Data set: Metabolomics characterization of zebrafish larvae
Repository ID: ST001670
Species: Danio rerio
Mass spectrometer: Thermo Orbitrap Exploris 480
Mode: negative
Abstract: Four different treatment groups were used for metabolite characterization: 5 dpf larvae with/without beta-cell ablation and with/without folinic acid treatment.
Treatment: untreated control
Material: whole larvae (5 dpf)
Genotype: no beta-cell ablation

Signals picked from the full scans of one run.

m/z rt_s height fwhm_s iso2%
375.118 417 9.8e4 5 -
294.050 417 6.7e4 3 -
180.059 417 6.3e4 5 -
156.998 417 5.4e4 14 -
641.090 418 3.3e5 372 -
318.113 418 1.5e5 4 -
471.135 418 1.2e5 3 -
431.109 418 1.2e5 3 -
349.149 418 7.7e4 3 -
372.214 418 6.2e4 7 -
501.177 418 5.8e4 5 -
344.040 418 5.7e4 10 -
415.135 419 5.8e5 5 -
449.154 419 3.9e5 4 -
110.072 419 3.7e5 3 -
332.110 419 2.8e5 7 -
264.060 419 2.3e5 5 -
572.272 419 1.1e5 7 -
376.122 419 7.6e4 6 -
236.079 419 4.3e5 5 -
278.076 419 3.0e5 5 -
176.058 419 3.0e5 5 -
162.042 419 2.4e5 9 -
208.048 419 2.1e5 7 -
208.077 419 2.0e5 5 -
242.078 419 1.3e5 5 -
100.040 419 1.3e5 7 -
166.074 419 9.3e4 5 -
178.062 419 9.2e4 7 -
230.047 419 7.5e4 5 -
114.020 419 6.0e4 22 -
115.004 420 3.3e5 5 -
157.087 420 1.0e5 20 -
195.066 420 9.3e4 5 -
244.032 420 5.9e4 6 -
120.032 421 2.9e5 11 -
206.032 421 2.7e5 5 -
119.017 421 1.4e5 5 -
290.020 421 7.0e4 5 -
150.067 421 5.5e4 10 -
